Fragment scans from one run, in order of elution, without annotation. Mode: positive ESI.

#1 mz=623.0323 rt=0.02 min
Peak m/z, norm. int.
623.033, 99.76
602.021, 3.84
559.014, 4.54
558.017, 33.23
541.011, 12.01
540.007, 100.00
478.984, 5.12
477.988, 36.67
475.994, 26.24
457.975, 5.79
455.986, 22.06
416.964, 4.14
415.971, 14.03
413.977, 17.19
395.966, 3.90
393.970, 22.68
373.964, 4.09
353.959, 5.97
352.944, 3.52
351.960, 9.98
349.964, 3.72
331.955, 11.47
329.957, 5.96
311.946, 4.83
292.926, 3.50
291.937, 3.87
290.926, 4.01
289.943, 4.84
287.944, 3.99
269.938, 5.85
204.973, 3.39

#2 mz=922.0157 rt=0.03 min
Peak m/z, norm. int.
922.014, 100.00
789.997, 6.65
789.940, 2.76
678.001, 5.36

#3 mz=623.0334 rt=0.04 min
Peak m/z, norm. int.
623.031, 95.47
559.008, 4.84
558.016, 36.63
541.008, 11.98
540.005, 100.00
478.991, 6.73
477.988, 40.80
475.994, 23.48
457.983, 7.20
455.987, 22.48
415.971, 16.46
413.976, 19.09
411.980, 4.47
395.965, 5.74
393.968, 22.73
373.961, 4.72
353.950, 4.34
351.962, 8.81
333.945, 4.15
331.953, 11.38
329.961, 3.77
291.943, 6.03
290.928, 4.17
289.945, 9.01
287.948, 6.75
274.931, 3.67
269.935, 4.51
245.938, 3.63

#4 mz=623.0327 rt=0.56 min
Peak m/z, norm. int.
623.033, 100.00
559.023, 5.14
558.017, 38.87
541.010, 15.61
540.005, 99.41
478.979, 5.53
477.987, 40.65
475.992, 22.38
457.983, 6.51
455.988, 25.52
416.957, 5.02
415.973, 17.11
413.976, 16.09
411.985, 3.65
395.965, 7.27
393.970, 29.97
391.970, 4.26
373.962, 6.27
371.965, 3.60
353.954, 3.53
351.958, 11.14
333.947, 4.08
331.951, 13.03
311.951, 3.73
309.952, 3.66
291.941, 4.69
290.928, 4.69
289.944, 7.18
287.940, 4.90
267.942, 4.12
245.936, 5.36
204.974, 4.65

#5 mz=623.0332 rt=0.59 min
Peak m/z, norm. int.
623.035, 88.99
602.025, 3.22
559.023, 3.95
558.019, 33.80
541.010, 13.72
540.004, 100.00
478.993, 6.18
477.990, 38.24
475.994, 23.56
457.982, 6.77
455.987, 19.87
415.973, 15.21
413.975, 15.44
395.963, 4.52
393.969, 24.04
391.980, 5.04
373.967, 3.39
354.937, 3.28
353.958, 3.34
352.942, 3.31
351.958, 13.06
349.964, 5.18
333.947, 4.54
331.950, 11.34
329.959, 3.93
311.950, 4.78
309.952, 3.30
292.925, 3.57
291.935, 5.02
289.941, 8.53
288.932, 3.19
287.943, 4.16
269.940, 4.38
247.931, 3.16
245.933, 4.17
125.991, 3.89

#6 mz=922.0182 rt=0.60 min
Peak m/z, norm. int.
922.015, 100.00
791.034, 4.41
790.922, 5.56
790.013, 5.69
712.109, 4.41
677.958, 4.48
614.035, 4.35
609.124, 4.28
525.036, 4.41
518.120, 5.18
381.074, 4.67
366.104, 5.31
363.235, 4.61
302.051, 4.54
184.080, 5.76

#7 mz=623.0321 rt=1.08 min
Peak m/z, norm. int.
623.033, 89.37
602.027, 3.02
559.015, 4.51
558.015, 31.18
541.007, 11.65
540.005, 100.00
478.989, 5.04
477.989, 39.94
476.995, 3.74
475.993, 27.66
457.978, 8.07
455.986, 24.10
416.960, 4.20
415.976, 14.95
413.977, 13.50
395.968, 4.38
393.969, 23.41
391.975, 3.36
373.963, 4.31
353.955, 4.90
352.946, 3.07
351.963, 9.95
349.967, 3.49
333.953, 4.60
331.952, 12.77
329.958, 5.85
311.940, 3.12
309.952, 3.48
291.940, 4.27
290.928, 3.75
289.943, 7.02
287.947, 5.30
269.937, 4.92
248.980, 3.82
247.933, 3.40
125.991, 3.42

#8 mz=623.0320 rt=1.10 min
Peak m/z, norm. int.
623.033, 93.84
558.018, 36.33
541.010, 11.83
540.007, 100.00
495.992, 3.53
478.986, 4.75
477.989, 37.38
476.997, 3.55
475.993, 27.62
457.979, 6.25
455.987, 24.69
415.974, 15.23
413.975, 14.28
395.968, 5.58
393.973, 22.69
373.965, 4.24
353.951, 5.03
351.957, 9.38
349.969, 3.19
333.950, 3.46
331.952, 10.99
329.959, 3.88
311.949, 4.33
309.948, 4.29
291.939, 4.72
290.926, 4.54
289.944, 8.89
287.950, 6.86
269.936, 4.47
204.973, 3.68
125.991, 4.19

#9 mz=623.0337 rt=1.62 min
Peak m/z, norm. int.
623.031, 91.56
559.019, 4.69
558.014, 32.00
541.005, 9.75
540.005, 100.00
478.981, 4.28
477.990, 39.73
475.996, 22.06
457.984, 6.72
455.986, 20.76
416.962, 3.81
415.970, 15.71
413.974, 15.52
411.982, 3.65
395.967, 4.84
393.970, 27.82
373.962, 4.54
371.970, 3.79
353.954, 3.43
352.946, 3.88
351.959, 9.08
349.967, 3.86
333.948, 3.73
331.953, 12.98
291.939, 4.38
289.943, 9.00
287.947, 4.26
269.938, 4.79
267.944, 3.78
247.932, 3.45
125.991, 4.51

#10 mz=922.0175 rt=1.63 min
Peak m/z, norm. int.
922.018, 100.00
586.997, 2.94
265.987, 3.11
170.032, 2.98

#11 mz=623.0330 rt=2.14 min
Peak m/z, norm. int.
623.032, 95.77
558.017, 39.39
542.013, 3.28
541.008, 12.81
540.006, 100.00
478.983, 5.64
477.988, 38.60
475.993, 26.13
457.986, 8.15
455.990, 18.87
416.958, 3.72
415.973, 15.88
413.977, 16.12
411.971, 3.28
395.956, 4.76
393.968, 24.49
391.968, 3.34
373.961, 5.84
371.963, 4.73
353.957, 4.50
352.955, 3.56
351.961, 10.61
349.969, 3.57
333.947, 4.61
331.954, 14.55
311.949, 3.14
309.946, 3.18
291.937, 5.40
290.921, 3.42
289.941, 8.14
287.949, 4.59
269.935, 3.52
125.992, 4.18

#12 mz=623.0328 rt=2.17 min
Peak m/z, norm. int.
623.032, 87.81
559.018, 3.91
558.015, 36.61
541.010, 14.19
540.006, 100.00
478.987, 4.22
477.987, 38.61
476.992, 3.60
475.990, 25.70
457.983, 7.29
455.987, 22.30
415.973, 16.36
413.975, 20.07
395.965, 5.25
393.970, 26.40
391.976, 3.93
373.965, 5.43
353.952, 4.08
352.945, 3.44
351.957, 10.53
333.943, 4.88
331.954, 14.47
311.944, 5.42
309.951, 5.16
291.943, 5.38
290.927, 4.99
289.943, 7.59
287.946, 5.75
274.933, 3.32
269.935, 3.50
125.993, 6.02

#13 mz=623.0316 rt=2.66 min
Peak m/z, norm. int.
623.034, 86.90
559.023, 6.15
558.018, 36.14
541.009, 11.26
540.006, 100.00
478.989, 5.96
477.990, 42.86
475.995, 23.01
457.981, 8.19
455.988, 19.66
415.972, 13.82
413.974, 14.93
411.973, 3.06
395.965, 4.60
393.970, 26.00
373.966, 5.13
371.972, 3.32
353.959, 4.54
352.943, 4.68
351.962, 9.21
349.963, 3.42
331.953, 14.45
329.954, 5.64
311.947, 4.16
291.929, 3.93
290.932, 3.27
289.941, 9.10
287.948, 4.13
274.933, 3.30
269.936, 3.65
125.989, 6.22

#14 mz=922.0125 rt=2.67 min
Peak m/z, norm. int.
922.016, 100.00
778.376, 3.16
678.992, 3.16
455.509, 3.38
303.056, 5.02
302.076, 5.42
301.070, 65.67
293.110, 3.56
279.091, 4.26
204.046, 3.73

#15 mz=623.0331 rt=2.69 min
Peak m/z, norm. int.
623.032, 87.90
559.008, 3.53
558.018, 38.19
541.012, 11.11
540.007, 100.00
493.999, 4.26
478.992, 4.77
477.988, 43.52
476.996, 3.56
475.993, 22.21
457.981, 7.00
455.986, 21.09
415.974, 18.19
413.977, 18.83
395.970, 6.48
393.969, 24.86
391.972, 3.84
373.967, 4.58
371.968, 3.23
353.955, 5.34
352.946, 3.44
351.959, 7.31
349.963, 4.62
333.950, 3.38
331.952, 14.49
329.958, 5.79
311.940, 3.41
309.952, 4.40
292.918, 3.07
291.941, 4.07
290.922, 4.63
289.943, 8.11
287.937, 4.02
248.982, 3.20
204.973, 4.52
125.992, 3.64

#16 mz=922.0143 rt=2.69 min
Peak m/z, norm. int.
922.019, 100.00
789.984, 8.29
303.037, 3.31
302.072, 7.34
301.069, 21.47
297.112, 4.08
220.990, 3.63
161.134, 3.08

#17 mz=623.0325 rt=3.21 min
Peak m/z, norm. int.
623.033, 92.35
559.017, 3.53
558.016, 31.52
541.009, 12.57
540.005, 100.00
478.993, 4.28
477.986, 30.92
475.991, 20.67
457.983, 5.73
455.984, 20.37
415.976, 17.65
413.975, 16.52
411.975, 3.16
395.968, 4.50
394.967, 3.51
393.970, 22.58
371.969, 3.58
353.956, 6.26
352.948, 4.82
351.957, 9.38
349.964, 3.46
331.953, 11.29
329.957, 5.38
311.946, 5.87
309.946, 3.77
292.927, 3.85
291.939, 5.16
290.927, 5.95
289.940, 6.67
288.934, 3.75
287.949, 4.42
274.925, 3.15
269.937, 6.30

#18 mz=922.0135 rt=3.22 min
Peak m/z, norm. int.
922.020, 100.00
789.994, 3.22
724.690, 3.59
677.981, 6.21
316.126, 3.54
301.147, 3.72
301.094, 3.96
293.030, 3.49
266.155, 3.08
184.941, 3.31
114.060, 3.63

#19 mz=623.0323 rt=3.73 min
Peak m/z, norm. int.
623.031, 87.19
559.016, 3.49
558.017, 34.59
541.004, 14.54
540.007, 100.00
478.985, 5.43
477.989, 40.36
475.992, 21.93
457.979, 7.28
455.987, 22.74
415.969, 12.29
413.975, 18.09
411.980, 3.12
395.957, 4.05
393.970, 26.40
353.953, 5.55
352.943, 3.74
351.958, 12.05
349.970, 3.19
333.950, 3.23
331.953, 16.02
329.960, 4.51
309.954, 3.52
291.940, 4.11
290.935, 3.83
289.945, 7.81
287.947, 5.85
274.930, 3.13
269.935, 6.29
247.935, 3.92
245.934, 3.28
204.975, 3.44
125.991, 4.94

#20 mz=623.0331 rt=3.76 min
Peak m/z, norm. int.
623.033, 87.23
559.025, 3.32
558.017, 35.43
541.004, 11.16
540.005, 100.00
478.988, 6.14
477.987, 43.02
475.995, 21.19
457.987, 7.91
455.986, 19.99
416.956, 4.33
415.973, 14.58
413.972, 12.83
395.970, 3.70
393.969, 27.59
391.971, 4.07
373.966, 4.31
371.969, 3.36
353.958, 4.90
352.937, 3.39
351.961, 8.07
333.950, 5.20
331.953, 11.32
291.940, 4.03
289.944, 5.57
287.947, 4.61
247.932, 4.00
125.990, 3.87

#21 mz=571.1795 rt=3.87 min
Peak m/z, norm. int.
571.177, 14.28
569.203, 6.93
561.263, 2.40
552.334, 4.10
552.305, 4.64
552.232, 3.67
534.317, 4.10
534.240, 3.02
517.177, 2.49
443.839, 2.55
414.158, 3.23
412.201, 6.69
397.244, 3.30
397.154, 6.19
396.146, 22.08
395.144, 86.08
395.046, 2.40
393.221, 3.17
389.208, 3.08
355.240, 2.40
343.078, 2.55
323.186, 2.77
304.106, 2.46
255.113, 2.52
242.091, 2.49
185.074, 11.10
184.072, 100.00
184.009, 3.39
170.101, 2.74
142.070, 2.52
134.089, 2.36
127.031, 3.23
125.000, 5.97
120.074, 3.08
105.091, 2.46
104.107, 11.35

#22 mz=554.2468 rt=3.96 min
Peak m/z, norm. int.
554.245, 58.50
552.255, 20.56
537.258, 22.02
536.257, 60.45
520.201, 8.15
519.251, 8.07
519.169, 10.36
518.252, 50.63
518.172, 8.24
501.238, 9.63
500.251, 61.57
483.234, 8.97
482.235, 41.19
430.259, 10.69
429.256, 32.47
412.253, 25.12
411.249, 78.86
411.172, 13.05
393.241, 35.23
393.170, 11.99
376.248, 7.59
375.210, 8.24
375.185, 7.50
353.259, 11.74
342.121, 8.48
329.114, 8.65
285.091, 7.75
241.112, 8.07
239.147, 7.75
223.065, 10.85
197.131, 7.67
185.086, 7.67
184.071, 41.02
152.069, 9.14
148.004, 100.00
104.104, 8.73

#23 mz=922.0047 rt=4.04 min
Peak m/z, norm. int.
677.972, 16.22
647.311, 13.42
538.269, 21.44
498.289, 32.85
498.254, 13.42
489.231, 13.42
480.274, 42.47
464.294, 21.44
464.250, 21.23
463.268, 37.27
463.236, 20.84
462.268, 100.00
462.195, 21.23
460.248, 19.23
407.224, 15.63
366.168, 14.22
337.254, 43.89
337.212, 16.83
320.236, 17.63
319.246, 14.42
287.098, 13.62
250.112, 13.62
239.196, 14.62
239.086, 19.63
197.064, 15.03
185.060, 15.22
184.074, 25.65

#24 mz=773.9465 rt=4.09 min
Peak m/z, norm. int.
517.301, 3.35
516.298, 10.36
500.287, 2.49
499.289, 8.21
498.287, 28.66
482.276, 3.63
481.279, 11.91
480.276, 42.33
464.268, 8.90
463.269, 29.39
462.266, 100.00
338.255, 3.76
337.251, 15.82
319.241, 2.60

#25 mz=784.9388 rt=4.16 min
Peak m/z, norm. int.
541.276, 2.24
540.283, 7.70
539.286, 35.08
539.182, 2.36
538.280, 100.00
538.118, 2.10
522.274, 2.01
521.277, 7.87
520.269, 22.13
517.304, 3.17
516.298, 6.82
502.260, 8.27
499.290, 5.36
498.288, 23.10
484.246, 3.96
482.279, 3.92
481.283, 9.93
480.276, 34.16
464.269, 8.92
463.270, 28.74
462.266, 89.79
413.261, 7.69
395.254, 4.51
338.254, 4.33
337.252, 16.36
319.241, 3.59

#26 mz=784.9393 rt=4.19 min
Peak m/z, norm. int.
541.285, 2.23
540.278, 9.77
539.282, 28.08
538.279, 100.00
521.274, 7.28
520.271, 22.24
516.293, 6.63
503.264, 4.28
502.258, 13.02
499.292, 7.34
498.288, 20.81
484.247, 3.99
482.276, 2.56
481.281, 8.80
480.277, 37.74
464.267, 9.40
463.269, 28.59
462.266, 92.33
414.272, 3.16
413.262, 8.92
395.250, 5.29
338.256, 4.10
337.251, 15.34
319.239, 2.83
208.065, 2.06
126.023, 2.02

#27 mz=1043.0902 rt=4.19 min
Peak m/z, norm. int.
1035.592, 2.29
1035.555, 2.62
1034.595, 6.40
1033.611, 15.03
1033.498, 4.80
1032.602, 30.66
1031.596, 50.34
1031.364, 2.05
1014.594, 3.37
1013.574, 3.63
541.285, 2.97
540.284, 10.15
539.285, 33.30
538.281, 100.00
533.325, 4.69
521.277, 3.16
520.274, 6.16
518.296, 4.97
517.300, 13.18
516.299, 49.46
501.296, 2.33
500.290, 8.45
499.294, 21.35
498.286, 75.83
482.280, 5.17
481.281, 22.63
480.276, 67.33
464.263, 8.21
463.268, 18.52
462.265, 64.50
413.266, 2.24
337.253, 3.59

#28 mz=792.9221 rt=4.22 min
Peak m/z, norm. int.
560.273, 5.24
555.240, 2.63
554.242, 5.81
540.274, 3.17
539.277, 8.44
538.279, 31.08
521.273, 2.54
520.272, 7.17
518.229, 4.34
516.294, 9.77
502.253, 3.76
502.222, 3.10
501.215, 4.59
500.210, 11.05
499.290, 5.89
498.280, 18.73
498.218, 2.69
482.274, 2.78
481.277, 14.66
480.276, 35.03
480.185, 2.34
464.263, 9.29
463.270, 34.18
462.265, 100.00
413.260, 2.94
338.251, 4.89
337.250, 19.68
337.196, 2.46
319.243, 3.85
229.162, 2.54
126.025, 2.49

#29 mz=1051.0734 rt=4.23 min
Peak m/z, norm. int.
1035.507, 2.35
1034.591, 3.05
1034.523, 3.31
1033.597, 8.03
1033.552, 8.22
1032.602, 14.87
1031.599, 22.69
1031.429, 2.01
1015.530, 2.06
560.253, 4.33
554.241, 2.48
540.280, 7.58
539.285, 26.10
538.279, 100.00
538.131, 2.67
534.326, 2.25
533.328, 5.66
521.260, 2.98
520.257, 6.52
518.297, 5.44
517.303, 9.87
516.302, 36.84
500.292, 6.97
499.293, 19.02
498.289, 52.49
482.278, 4.33
481.281, 14.98
481.164, 2.24
480.276, 50.34
465.269, 2.64
464.268, 2.84
463.272, 18.48
462.267, 64.84
462.174, 3.67
337.254, 5.47

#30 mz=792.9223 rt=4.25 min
Peak m/z, norm. int.
560.261, 5.53
560.206, 2.46
555.258, 2.61
554.244, 7.73
540.270, 3.13
539.280, 10.87
538.280, 32.54
538.198, 2.93
521.278, 3.75
520.270, 11.01
518.228, 5.04
517.300, 3.24
516.300, 7.45
502.264, 5.15
502.218, 2.52
501.212, 2.55
500.217, 16.27
499.290, 4.82
498.292, 18.16
482.275, 3.73
481.278, 9.36
480.276, 36.25
480.179, 2.38
465.271, 3.34
464.264, 11.93
463.268, 29.00
462.265, 100.00
462.194, 10.36
413.264, 3.08
395.258, 2.07
338.247, 5.60
337.250, 20.96

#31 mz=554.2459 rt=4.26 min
Peak m/z, norm. int.
554.245, 100.00
541.383, 0.95
538.284, 1.05
538.224, 1.89
537.242, 4.86
537.187, 1.80
536.236, 12.92
535.859, 0.89
519.234, 1.38
518.222, 5.87
518.153, 1.95
501.197, 0.87
500.206, 3.85
484.267, 1.61
464.164, 1.10
459.221, 0.85
447.248, 0.84
436.160, 0.95
413.264, 0.99
376.210, 1.63
375.205, 0.86
278.868, 0.80
277.133, 1.68
268.990, 0.83
230.123, 0.79
227.180, 0.87
215.182, 0.85
198.136, 0.84
189.098, 0.80
184.072, 4.67
175.094, 0.86
159.122, 0.84
150.096, 0.84
121.103, 1.10
109.103, 0.84
104.105, 1.29

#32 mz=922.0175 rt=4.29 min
Peak m/z, norm. int.
922.016, 100.00
561.253, 2.21
538.276, 4.18
520.249, 2.43
516.305, 1.94
500.235, 2.29
499.290, 3.26
498.289, 5.69
498.245, 2.16
498.190, 2.80
481.284, 3.75
480.273, 15.08
464.274, 4.48
463.259, 10.41
462.266, 27.44
455.718, 2.21
438.218, 1.97
404.246, 1.86
368.178, 2.08
338.250, 3.96
337.250, 11.87
337.212, 2.32
254.114, 2.53
238.097, 2.29
227.187, 2.18
227.143, 4.45
184.068, 2.64
164.044, 2.26
141.092, 2.13

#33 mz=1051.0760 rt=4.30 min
Peak m/z, norm. int.
1033.595, 6.36
1033.521, 3.96
1033.480, 2.86
1032.600, 12.19
1031.591, 15.83
560.258, 4.56
540.276, 4.97
539.288, 23.38
538.280, 100.00
538.157, 4.16
533.328, 4.27
521.268, 2.60
520.272, 10.05
518.302, 3.26
517.299, 7.23
516.297, 21.62
502.267, 2.91
500.295, 2.85
499.297, 8.15
499.257, 4.31
498.286, 38.31
498.208, 2.88
482.287, 2.01
481.281, 10.60
480.275, 30.57
464.269, 4.62
463.269, 12.67
462.268, 38.06

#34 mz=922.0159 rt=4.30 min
Peak m/z, norm. int.
922.015, 100.00
790.961, 1.90
789.995, 3.16
686.364, 2.42
677.996, 1.90
622.040, 1.99
560.244, 1.59
539.274, 2.53
520.256, 1.92
499.291, 2.02
498.299, 1.92
481.281, 2.09
480.269, 12.35
464.277, 4.39
463.281, 6.00
463.249, 5.18
462.267, 22.23
406.296, 2.13
403.222, 1.66
393.129, 1.62
381.158, 1.71
349.094, 1.81
337.253, 4.67
320.247, 1.57
254.986, 1.66
238.112, 2.58
227.179, 2.28
209.122, 1.85
199.154, 2.77
184.079, 5.30
115.089, 1.95

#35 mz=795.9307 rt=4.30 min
Peak m/z, norm. int.
561.268, 8.66
560.267, 21.04
555.251, 5.19
554.233, 6.05
541.285, 2.90
540.282, 9.55
540.245, 6.60
539.286, 30.35
538.281, 93.21
521.267, 5.69
520.263, 15.97
518.229, 3.50
516.300, 8.56
503.273, 2.98
502.258, 10.17
501.228, 3.39
500.210, 12.12
499.285, 8.11
498.286, 19.09
484.255, 5.66
482.274, 3.68
481.281, 11.50
481.187, 2.89
480.275, 44.53
480.178, 3.50
465.282, 2.89
464.269, 12.02
463.273, 37.82
462.265, 100.00
413.266, 9.56
395.262, 3.24
338.255, 7.58
337.252, 22.95
319.246, 7.06
184.071, 3.76
126.022, 4.48

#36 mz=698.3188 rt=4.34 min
Peak m/z, norm. int.
698.315, 12.96
681.295, 4.58
680.318, 12.87
574.315, 5.12
573.327, 6.00
573.289, 8.58
555.294, 7.51
554.239, 5.75
522.275, 5.46
519.329, 4.49
506.276, 6.00
505.274, 14.23
505.149, 4.73
504.269, 31.84
489.286, 4.83
488.266, 8.04
488.221, 4.24
487.264, 23.65
486.265, 100.00
486.131, 4.78
486.081, 5.22
466.283, 6.43
465.287, 4.97
463.282, 6.09
462.273, 5.31
306.144, 4.49
301.113, 4.58
217.028, 4.88
199.150, 4.58
185.078, 5.46
184.075, 39.11
153.103, 4.19
150.000, 7.65
148.004, 55.76
141.088, 4.19
104.112, 4.34

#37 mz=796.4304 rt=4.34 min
Peak m/z, norm. int.
794.347, 6.71
561.267, 15.91
560.253, 19.26
554.238, 7.75
541.274, 6.96
540.285, 9.97
539.289, 27.61
538.279, 100.00
538.194, 9.14
538.121, 5.73
521.276, 6.87
520.271, 25.24
516.299, 10.02
502.258, 10.57
500.209, 8.00
499.283, 9.88
498.277, 7.41
498.233, 7.06
481.281, 13.57
481.229, 5.23
480.276, 25.34
480.221, 8.54
464.269, 16.94
463.267, 28.44
462.264, 82.62
462.199, 7.36
414.265, 9.04
413.264, 13.48
405.220, 6.82
395.250, 6.27
338.256, 12.40
337.255, 27.91
337.213, 5.93
319.239, 5.28
184.073, 11.95
148.007, 5.73

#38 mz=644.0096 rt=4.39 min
Peak m/z, norm. int.
644.018, 16.59
573.234, 7.03
572.258, 15.25
556.211, 5.92
555.258, 23.94
554.246, 100.00
462.275, 10.66
433.330, 13.20
416.317, 10.03
415.324, 30.18
412.304, 10.11
397.309, 21.01
379.315, 7.50
375.214, 8.14
375.188, 6.63
363.176, 6.40
337.245, 7.03
325.266, 6.71
322.221, 5.92
319.242, 8.22
293.130, 36.82
257.054, 5.92
256.223, 6.40
251.179, 9.16
251.163, 6.24
229.203, 10.27
184.075, 18.16
166.051, 7.74
159.119, 10.19
159.080, 6.56
158.125, 7.27
150.060, 7.74
149.138, 6.56
140.997, 5.92
137.138, 7.35
95.092, 8.22

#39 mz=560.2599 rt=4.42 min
Peak m/z, norm. int.
560.259, 100.00
558.267, 3.13
558.234, 2.73
558.187, 2.82
554.254, 2.85
544.286, 2.08
542.252, 3.48
542.220, 2.02
540.233, 2.02
524.258, 3.62
520.268, 2.02
504.291, 2.22
504.226, 2.53
464.242, 1.99
395.252, 1.97
385.284, 3.42
371.249, 1.97
345.164, 2.71
337.244, 3.02
321.270, 3.62
319.230, 2.17
318.068, 2.28
263.200, 2.36
253.121, 2.28
250.124, 2.99
238.113, 2.88
223.121, 2.22
213.143, 2.02
198.011, 2.28
184.072, 4.96
173.060, 2.82
155.084, 2.08
150.140, 2.62
145.098, 2.79
130.061, 2.25
95.012, 2.56

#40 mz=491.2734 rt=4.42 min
Peak m/z, norm. int.
360.233, 23.55
359.233, 100.00
332.150, 5.72
315.097, 4.34
300.070, 3.68
299.233, 5.21
286.198, 11.80
286.177, 10.37
286.102, 4.03
285.195, 50.98
285.099, 7.20
282.235, 4.03
281.147, 4.54
271.197, 4.70
266.190, 4.75
255.137, 5.87
251.094, 4.03
247.075, 4.90
233.091, 21.04
233.064, 10.16
204.070, 3.93
201.163, 7.56
191.183, 5.87
189.168, 3.78
187.155, 6.49
184.074, 10.93
181.083, 4.29
173.134, 4.54
173.078, 5.41
160.062, 5.77
159.057, 21.61
149.131, 5.72
149.090, 4.39
147.119, 10.62
121.098, 4.44
104.101, 3.83

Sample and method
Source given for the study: animalia
Instrument: maXis
Preparation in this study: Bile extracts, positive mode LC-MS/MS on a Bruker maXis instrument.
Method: positive mode LC-MS/MS, maXis
Material: bile
Data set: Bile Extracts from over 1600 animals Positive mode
